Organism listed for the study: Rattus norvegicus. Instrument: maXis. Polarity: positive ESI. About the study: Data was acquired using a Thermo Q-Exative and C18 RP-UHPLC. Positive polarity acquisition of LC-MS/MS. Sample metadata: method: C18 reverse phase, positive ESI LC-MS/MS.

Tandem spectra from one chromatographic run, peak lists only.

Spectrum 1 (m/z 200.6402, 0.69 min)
176.9800 100
158.9671 71
140.9565 44
122.9492 38
174.9843 34
156.9725 32
106.9910 29
184.9690 27
194.9890 23
177.9795 22
134.9393 20
175.1162 18
163.9704 16
141.9632 15
89.0368 15
129.9770 15
177.0181 14
153.9719 14

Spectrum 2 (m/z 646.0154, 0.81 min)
644.0106 100
514.8002 16
622.0115 13
359.0531 12
528.3246 11
469.1449 10
439.7758 10
540.4427 10
499.8988 10
451.9022 10
552.8525 9
646.0207 9
566.7653 9
411.7914 9
591.0959 9
478.8657 8
494.9331 8
318.6778 8

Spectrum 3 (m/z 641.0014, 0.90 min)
602.0140 100
446.8744 55
603.0200 55
518.7499 54
360.3614 42
638.9727 39
512.8851 37
176.1911 37
382.8537 36
439.5257 35
444.0970 35
401.9314 35
457.8081 35
521.5973 35
343.9260 34
603.1088 33
494.7871 32
248.9805 31

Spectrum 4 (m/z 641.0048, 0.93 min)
602.0274 100
428.8528 72
565.8192 62
511.7917 59
469.0891 50
540.9822 49
479.9888 47
448.8521 46
457.4084 46
622.0236 46
569.7556 45
307.9983 44
308.9864 44
539.9944 43
439.9760 43
291.9401 42
404.9742 41
454.9882 41

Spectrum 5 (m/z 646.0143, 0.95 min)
644.0075 100
644.1036 13
520.8712 9
532.2250 9
642.5960 8
332.9477 8
391.8682 8
460.8374 8
504.2776 8
521.2524 8
523.7930 8
593.2536 7
553.8439 7
428.8101 7
631.7222 7
377.2499 7
543.7105 7
414.8550 7

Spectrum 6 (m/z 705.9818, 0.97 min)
644.0093 100
645.0148 37
705.9791 32
646.0185 22
686.9618 13
602.0189 13
546.7229 13
86.9631 10
582.0034 10
574.4437 10
521.5292 9
375.0252 9
644.1347 9
582.7641 9
571.3509 9
603.0079 9
145.9992 8
622.0333 8

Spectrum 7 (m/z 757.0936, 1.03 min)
644.0106 100
136.0731 29
645.0131 25
622.0211 13
482.7670 10
672.7233 10
646.2141 9
581.7135 9
680.7338 8
526.7858 8
642.4244 7
685.7638 7
614.2764 7
732.9107 7
137.0756 7
677.7755 7
429.2834 6
574.8058 6

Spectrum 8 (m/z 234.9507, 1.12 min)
234.9489 100
216.9425 52
198.9312 29
202.0751 25
200.9486 20
217.9366 20
168.9266 16
168.9782 16
161.9616 16
95.0864 15
204.9351 13
163.9232 12
194.9577 12
211.9445 12
214.9563 12
183.9589 11
156.9778 11
180.9434 11

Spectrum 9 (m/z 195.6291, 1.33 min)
174.9795 100
156.9675 43
138.9601 36
120.9526 25
144.9873 14
109.0716 13
110.9587 12
116.9309 12
131.9722 11
106.0430 11
169.9539 11
168.9266 11
84.9614 10
192.9962 10
96.0503 9
182.0147 9
193.0049 9
140.9583 9

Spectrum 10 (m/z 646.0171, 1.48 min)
644.0092 100
452.7690 13
490.0891 11
499.1125 11
622.0447 11
459.8308 10
374.8508 10
532.9315 10
622.7604 10
292.1010 10
416.8901 10
497.7632 9
377.8448 9
423.0580 9
382.0840 9
508.3168 9
428.8512 8
477.2966 8

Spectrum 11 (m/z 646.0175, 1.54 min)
644.0101 100
366.8777 12
400.4383 10
500.3790 10
499.7344 10
528.8046 10
387.2539 9
478.9266 8
551.4044 8
461.7852 8
231.9361 8
423.3484 8
477.4573 8
288.8585 8
549.2732 8
643.5991 8
294.1465 7
495.4861 7

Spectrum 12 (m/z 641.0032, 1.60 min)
602.0196 100
515.7119 66
509.4514 58
137.0583 58
518.0198 58
582.0830 57
419.8666 56
397.2860 52
442.8956 52
493.4439 52
606.0417 52
464.8720 51
287.9875 50
529.9253 48
441.8127 46
250.0922 46
403.9028 46
443.5401 44
